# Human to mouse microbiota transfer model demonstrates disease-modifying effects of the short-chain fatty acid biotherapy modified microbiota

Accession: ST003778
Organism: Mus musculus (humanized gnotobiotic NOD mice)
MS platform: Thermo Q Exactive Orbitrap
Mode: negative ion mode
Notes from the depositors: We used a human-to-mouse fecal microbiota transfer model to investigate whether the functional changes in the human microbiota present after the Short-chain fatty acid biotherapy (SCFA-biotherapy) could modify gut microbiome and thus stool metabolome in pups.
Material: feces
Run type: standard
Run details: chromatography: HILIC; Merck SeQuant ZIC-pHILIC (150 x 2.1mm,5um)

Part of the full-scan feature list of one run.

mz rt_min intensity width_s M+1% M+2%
465.8173 20.31 5.5e4 14 - -
564.7670 20.31 3.5e4 45 - -
317.8658 20.34 6.9e4 51 - -
573.7516 20.36 3.3e4 28 - -
600.7619 20.37 4.2e4 35 - -
282.8964 20.37 3.5e4 38 - -
98.9668 20.39 2.2e5 15 - -
364.8733 20.39 5.5e4 67 - -
435.8409 20.39 4.0e4 75 - -
400.8410 20.39 3.6e4 51 - -
277.8953 20.39 3.4e4 5 - -
500.8165 20.41 1.0e5 168 - -
343.8603 20.41 3.8e4 164 - -
378.8543 20.42 3.5e4 10 - -
502.7849 20.44 3.9e4 19 - -
367.8387 20.45 6.9e4 25 - -
447.8334 20.45 5.5e4 36 - -
515.7909 20.45 4.9e4 48 - -
350.8698 20.47 9.5e4 137 - -
372.8610 20.47 4.3e4 46 - -
238.9134 20.49 8.9e4 151 - -
453.8277 20.50 5.0e4 107 - -
451.8135 20.50 3.8e4 99 - -
383.8568 20.50 3.6e4 6 - -
520.7695 20.50 3.4e4 57 - -
476.7860 20.50 3.3e4 5 - -
575.7627 20.50 3.3e4 20 - -
433.8282 20.52 4.2e4 28 - -
397.8335 20.52 4.1e4 69 - -
523.7773 20.52 3.6e4 10 - -
98.9668 20.54 2.1e5 12 - -
447.8059 20.54 3.8e4 94 - -
487.7832 20.54 3.8e4 22 - -
344.8528 20.55 1.5e5 315 - -
518.7992 20.55 3.4e4 24 - -
525.7883 20.55 3.4e4 40 - -
209.0093 20.57 3.8e4 14 - -
276.8927 20.58 9.5e4 132 - -
420.8216 20.58 6.4e4 56 - -
535.7862 20.58 3.7e4 105 - -
379.8490 20.62 9.8e4 96 - -
536.7837 20.62 5.9e4 97 - -
396.8212 20.62 3.4e4 45 - -
334.8549 20.63 6.9e4 64 - -
593.7474 20.63 3.8e4 31 - -
98.9667 20.66 2.1e5 5 - -
505.7943 20.68 3.8e4 17 - -
273.0253 20.70 5.4e4 9 - -
98.9668 20.73 2.1e5 25 - -
344.8772 20.73 8.2e4 82 - -
360.8513 20.76 4.3e4 71 - -
173.1294 20.79 9.2e4 14 - -
473.8047 20.81 4.2e4 57 - -
440.8183 20.84 5.6e4 129 - -
376.8402 20.86 9.2e4 115 - -
387.8357 20.86 6.3e4 114 - -
299.8820 20.86 5.0e4 49 - -
437.8098 20.87 5.6e4 39 - -
306.8703 20.90 1.5e5 132 - -
395.8222 20.90 3.8e4 137 - -
409.8256 20.92 8.9e4 122 - -
578.7725 20.92 3.6e4 16 - -
486.7817 20.92 3.3e4 16 - -
333.8820 20.95 4.0e4 82 - -
471.8109 20.95 3.8e4 29 - -
564.7666 20.97 3.8e4 22 - -
482.8042 20.98 5.6e4 6 - -
326.8671 21.00 1.2e5 134 - -
429.8228 21.00 8.2e4 109 - -
424.8007 21.00 5.1e4 101 - -
358.8291 21.00 4.8e4 72 - -
525.7893 21.00 4.0e4 22 - -
220.9021 21.02 7.7e4 87 - -
296.8720 21.02 5.4e4 32 - -
529.7680 21.03 3.3e4 51 - -
498.7784 21.06 3.3e4 64 - -
291.8685 21.08 3.6e4 63 - -
554.7698 21.08 3.3e4 12 - -
359.8525 21.10 1.2e5 148 - -
483.8019 21.10 5.0e4 25 - -
575.7628 21.10 3.6e4 40 - -
407.8162 21.10 3.4e4 81 - -
533.7746 21.11 4.2e4 59 - -
374.8287 21.13 4.3e4 58 - -
580.7397 21.13 3.5e4 54 - -
282.8967 21.13 3.3e4 22 - -
616.7368 21.16 3.7e4 113 - -
583.7486 21.16 3.5e4 40 - -
486.7835 21.18 3.3e4 6 - -
323.8579 21.19 8.2e4 104 - -
377.8370 21.19 6.5e4 88 - -
426.8147 21.19 6.4e4 31 - -
512.7817 21.19 5.5e4 105 - -
470.7983 21.19 3.9e4 16 - -
520.7688 21.19 3.8e4 92 - -
314.8580 21.21 7.0e4 97 - -
316.8693 21.21 7.0e4 163 - -
394.8248 21.21 3.5e4 56 - -
147.0674 21.22 4.6e4 34 - -
226.8856 21.22 3.7e4 44 - -
273.8839 21.24 1.2e5 145 - -
459.7999 21.24 6.0e4 68 - -
353.8349 21.24 5.7e4 24 - -
448.8052 21.24 4.4e4 48 - -
614.7389 21.24 3.7e4 43 - -
372.8640 21.24 3.3e4 41 - -
456.7915 21.26 4.3e4 78 - -
417.8116 21.27 6.6e4 34 - -
373.8312 21.27 5.5e4 58 - -
477.7838 21.27 4.0e4 37 - -
434.8007 21.27 3.5e4 126 - -
487.7831 21.29 4.1e4 95 - -
180.9582 21.30 6.9e4 329 - -
427.8104 21.30 5.7e4 25 - -
455.7933 21.30 3.8e4 29 - -
612.7289 21.30 3.3e4 39 - -
445.7983 21.30 3.3e4 5 - -
246.9299 21.32 5.6e4 306 - -
530.7661 21.32 5.0e4 88 - -
509.7729 21.32 4.4e4 121 - -
384.8266 21.34 4.7e4 34 - -
604.7398 21.34 3.7e4 18 - -
402.8117 21.34 3.3e4 83 - -
356.8436 21.37 1.0e5 129 - -
369.8520 21.40 7.0e4 114 - -
406.8168 21.40 6.2e4 95 - -
479.7956 21.40 5.9e4 35 - -
116.9505 21.40 3.6e4 414 - -
399.8286 21.42 7.2e4 55 - -
292.8563 21.42 6.3e4 93 - -
306.8971 21.43 1.2e5 477 - -
253.8879 21.43 1.2e5 116 - -
464.8210 21.43 4.2e4 54 - -
582.7479 21.43 3.3e4 24 - -
402.8381 21.45 7.1e4 27 - -
554.7662 21.45 3.5e4 13 - -
370.8458 21.45 3.5e4 48 - -
410.8245 21.47 1.1e5 293 - -
250.8795 21.47 5.0e4 51 - -
488.7796 21.47 4.9e4 46 - -
584.7464 21.47 3.5e4 15 - -
291.8688 21.47 3.3e4 9 - -
303.8614 21.48 8.0e4 55 - -
345.8481 21.48 4.1e4 35 - -
401.8388 21.48 3.6e4 31 - -
383.8546 21.48 3.4e4 44 - -
580.7397 21.48 3.3e4 16 - -
257.8948 21.48 3.2e4 97 - -
450.8162 21.50 9.5e4 196 - -
247.9115 21.50 7.0e4 115 - -
196.9030 21.50 6.3e4 29 - -
227.9159 21.50 5.5e4 73 - -
594.7440 21.50 5.1e4 154 - -
514.7941 21.50 4.7e4 38 - -
320.8495 21.50 4.7e4 29 - -
532.7752 21.50 4.4e4 74 - -
176.8951 21.50 3.5e4 28 - -
289.3884 21.50 3.3e4 53 - -
135.8947 21.51 5.8e4 22 - -
143.9156 21.51 5.8e4 32 - -
294.8775 21.51 5.0e4 16 - -
357.8429 21.51 4.1e4 111 - -
300.8945 21.51 3.8e4 59 - -
664.7153 21.51 3.4e4 9 - -
498.7787 21.51 3.4e4 51 - -
278.8643 21.51 3.3e4 18 - -
293.8653 21.53 7.3e4 69 - -
270.8754 21.53 6.6e4 66 - -
118.9269 21.53 5.7e4 34 - -
131.0825 21.53 4.2e4 13 - -
360.8511 21.53 3.7e4 39 - -
177.9031 21.53 3.7e4 22 - -
525.7881 21.53 3.4e4 24 - -
195.9057 21.55 1.7e5 39 - -
114.9339 21.55 9.1e4 36 - -
296.8718 21.55 5.2e4 53 - -
502.7858 21.55 5.1e4 13 - -
586.7538 21.55 4.3e4 25 - -
562.7551 21.55 4.2e4 108 - -
564.7673 21.55 3.8e4 10 - -
94.9925 21.55 3.5e4 49 - -
117.9286 21.56 2.2e5 37 - -
98.9668 21.56 2.0e5 30 - -
304.8604 21.56 5.4e4 159 - -
378.8307 21.56 5.3e4 102 - -
569.2636 21.56 4.0e4 34 - -
540.7639 21.56 4.0e4 41 - -
504.7951 21.56 3.8e4 131 - -
327.8633 21.58 7.1e4 147 - -
462.8076 21.58 5.3e4 39 - -
188.9539 21.58 4.7e4 277 - -
544.7715 21.58 4.3e4 127 - -
476.7866 21.58 4.2e4 68 - -
277.8949 21.59 3.4e4 69 - -
467.7870 21.61 3.8e4 55 - -
346.8766 21.61 3.6e4 98 - -
339.3612 21.61 3.4e4 30 - -
444.7982 21.63 8.1e4 164 - -
375.8454 21.63 3.4e4 38 - -
423.8045 21.63 3.3e4 36 - -
391.8423 21.64 1.1e5 145 - -
349.8555 21.64 8.6e4 151 - -
461.8129 21.64 7.7e4 70 - -
272.8845 21.64 7.5e4 43 - -
552.7572 21.64 4.7e4 134 - -
583.7487 21.64 3.4e4 28 - -
136.8916 21.66 1.3e5 29 - -
510.7722 21.66 6.1e4 107 - -
263.8877 21.66 5.2e4 33 - -
449.8023 21.66 5.0e4 91 - -
402.8118 21.66 3.4e4 88 - -
413.8072 21.66 3.3e4 59 - -
159.1138 21.67 1.0e5 14 - -
307.8692 21.67 3.8e4 84 - -
372.8642 21.67 3.7e4 12 - -
363.8346 21.69 5.0e4 70 - -
94.9923 21.69 3.7e4 17 - -
396.8210 21.71 5.3e4 93 - -
547.7796 21.71 3.6e4 40 - -
300.8531 21.71 3.2e4 7 - -
529.7683 21.72 3.7e4 24 - -
140.9656 21.74 7.8e4 457 - -
636.7314 21.74 4.4e4 54 - -
286.8943 21.75 5.0e4 17 - -
541.7622 21.75 4.5e4 102 - -
94.9927 21.77 4.2e4 12 - -
341.8685 21.79 1.6e5 164 - -
523.7781 21.79 3.4e4 23 - -
172.9169 21.80 1.1e5 430 - -
469.7987 21.80 4.8e4 131 - -
388.8335 21.82 2.1e5 414 - -
202.9185 21.82 1.6e5 398 - -
441.8157 21.82 9.1e4 48 - -
455.7935 21.82 3.6e4 41 - -
297.8863 21.83 6.4e4 53 - -
700.7055 21.83 3.9e4 14 - -
497.8064 21.85 3.6e4 32 - -
208.9154 21.85 3.5e4 74 - -
477.7852 21.85 3.3e4 33 - -
419.8256 21.90 5.7e4 134 - -
338.8367 21.91 4.3e4 84 - -
522.7805 21.91 3.9e4 22 - -
467.7872 21.93 3.7e4 32 - -
278.8815 21.95 7.0e4 259 - -
499.7764 21.95 3.8e4 12 - -
236.4062 21.95 3.4e4 76 - -
491.7896 21.96 5.8e4 65 - -
583.7496 21.96 3.6e4 12 - -
654.7148 21.96 3.4e4 15 - -
396.8254 21.98 3.5e4 9 - -
94.9927 22.00 4.9e4 6 - -
572.7539 22.00 4.5e4 159 - -
470.7943 22.05 3.5e4 13 - -
94.9928 22.06 4.6e4 9 - -
199.9102 22.08 3.5e4 22 - -
490.7910 22.09 4.3e4 30 - -
580.7393 22.09 3.5e4 21 - -
281.8714 22.13 5.1e4 166 - -
331.8462 22.19 5.0e4 199 - -
98.9668 22.22 2.1e5 48 - -
346.8461 22.24 1.3e5 370 - -
94.9927 22.24 4.5e4 5 - -
210.9317 22.24 4.2e4 247 - -
432.8298 22.24 3.3e4 9 - -
446.7916 22.27 6.5e4 361 - -
570.7444 22.32 3.7e4 19 - -
580.7397 22.39 3.6e4 7 - -
118.9514 22.40 3.3e4 259 - -
94.9927 22.47 6.0e4 20 - -
404.8067 22.47 4.8e4 92 - -
138.9800 22.50 6.6e4 81 - -
98.9668 22.52 1.8e5 25 - -
264.8838 22.55 4.7e4 68 - -
94.9926 22.62 5.2e4 5 - -
224.9164 22.62 4.3e4 134 - -
192.9196 22.63 6.2e4 211 - -
329.8761 22.63 3.6e4 40 - -
398.8304 22.63 3.3e4 38 - -
158.9438 22.68 4.6e4 91 - -
260.8809 22.75 6.9e4 242 - -
94.9927 22.75 6.3e4 9 - -
94.9927 22.93 7.0e4 12 - -
522.7804 22.95 3.4e4 12 - -
343.8381 23.04 4.1e4 11 - -
490.7909 23.14 3.3e4 24 - -
94.9927 23.17 7.3e4 7 - -
152.9269 23.21 5.8e4 235 - -
370.8667 23.21 3.3e4 7 - -
374.8296 23.31 3.5e4 64 - -
470.7973 23.36 3.4e4 62 - -
156.9083 23.41 5.1e4 33 - -
564.7664 23.67 4.1e4 33 - -
94.9928 23.77 1.0e5 37 - -
464.8199 23.88 3.4e4 72 - -
94.9927 23.93 1.0e5 7 - -
532.7768 24.16 3.6e4 5 - -
94.9928 24.19 1.0e5 9 - -
396.8209 24.21 4.1e4 8 - -
480.7944 24.37 3.5e4 17 - -
434.8005 24.42 4.2e4 18 - -
94.9928 24.44 1.0e5 11 - -
94.9928 24.54 1.1e5 7 - -
94.9927 24.63 9.8e4 7 - -
238.9128 24.75 4.0e4 19 - -
120.0567 24.81 3.2e4 76 - -
94.9928 24.85 1.2e5 18 - -
138.9143 24.89 3.6e4 393 - -
191.0571 25.04 3.3e4 152 - -
163.0624 25.07 4.4e4 103 - -
94.9928 25.09 1.1e5 8 - -
238.9079 25.24 3.9e4 26 - -
238.9127 25.37 3.8e4 20 - -
561.7589 25.37 3.3e4 6 - -
204.9319 25.40 5.7e4 207 - -
314.8577 25.43 4.4e4 33 - -
94.9928 25.47 1.2e5 23 - -
200.9329 25.56 6.3e4 409 - -
148.9618 25.68 6.4e4 375 - -
90.9813 25.68 3.7e4 20 - -
562.7547 25.71 3.8e4 78 - -
238.9076 25.77 4.5e4 68 - -
94.9928 25.79 1.2e5 22 - -
270.8760 25.81 4.0e4 100 - -
358.8295 25.81 3.7e4 87 - -
296.8845 25.94 2.0e5 347 - -
340.8727 25.95 3.7e4 99 - -
249.8831 25.99 5.9e4 76 - -
427.8112 25.99 4.3e4 21 - -
94.9928 26.00 1.1e5 39 - -
352.8392 26.03 5.8e4 101 - -
184.9380 26.07 3.9e4 140 - -
435.7983 26.08 3.7e4 58 - -
426.8136 26.08 3.5e4 54 - -
533.7755 26.12 3.3e4 21 - -
499.7761 26.13 3.5e4 41 - -
232.8959 26.25 2.2e5 350 - -
385.8246 26.25 7.5e4 144 - -
178.9509 26.26 5.8e4 123 - -
332.8433 26.28 5.4e4 52 - -
282.8694 26.31 9.9e4 137 - -
455.7940 26.33 3.8e4 47 - -
299.8573 26.33 3.3e4 71 - -
252.8923 26.38 2.2e5 360 - -
416.8171 26.38 4.8e4 64 - -
355.8478 26.39 1.4e5 248 - -
335.8516 26.46 1.6e5 348 - -
230.9112 26.46 5.5e4 128 - -
534.7894 26.46 3.3e4 58 - -
405.8213 26.47 7.0e4 82 - -
396.8230 26.49 4.5e4 113 - -
323.8588 26.49 4.1e4 15 - -
561.7583 26.49 3.4e4 44 - -
322.8613 26.51 1.9e5 397 - -
591.7370 26.51 3.3e4 33 - -
313.8613 26.52 6.8e4 33 - -
438.8070 26.54 6.2e4 115 - -
458.8037 26.55 6.8e4 88 - -
94.9642 26.62 8.2e4 424 - -
133.0183 26.62 3.3e4 87 - -
94.9928 26.64 1.1e5 18 - -
160.9359 26.65 4.4e4 249 - -
422.8337 26.65 3.7e4 26 - -
118.9662 26.68 1.2e5 206 - -
208.9154 26.68 3.8e4 27 - -
302.8657 26.70 1.2e5 248 - -
502.7856 26.70 3.6e4 63 - -
462.8057 26.70 3.5e4 54 - -
400.8410 26.70 3.5e4 14 - -
362.8547 26.72 1.7e5 431 - -
508.7761 26.73 4.1e4 28 - -
375.8449 26.73 3.8e4 20 - -
411.8388 26.75 9.9e4 40 - -
594.7452 26.76 4.6e4 80 - -
616.7356 26.76 3.3e4 49 - -
258.9088 26.78 5.3e4 36 - -
497.8069 26.78 4.0e4 21 - -
656.7286 26.78 3.5e4 18 - -
130.9638 26.78 3.4e4 151 - -
461.8124 26.80 9.5e4 43 - -
536.7841 26.80 3.8e4 45 - -
338.8600 26.81 2.1e5 389 - -
358.8565 26.81 1.5e5 111 - -
428.8264 26.81 1.4e5 141 - -
514.7944 26.81 5.8e4 35 - -
564.7672 26.81 4.7e4 20 - -
408.8300 26.83 9.9e4 94 - -
291.8953 26.85 1.0e5 43 - -
522.7813 26.85 3.3e4 55 - -
511.7856 26.86 4.9e4 77 - -
352.8634 26.86 3.6e4 42 - -
305.8743 26.88 2.1e5 382 - -
94.9928 26.89 1.1e5 14 - -
453.8283 26.91 6.0e4 32 - -
516.7896 26.91 3.6e4 33 - -
552.7584 26.93 3.5e4 9 - -
308.8829 26.94 1.9e5 81 - -
402.8394 26.94 4.8e4 42 - -
372.8681 26.94 3.7e4 27 - -
534.7907 26.94 3.4e4 22 - -
414.8460 26.96 5.9e4 20 - -
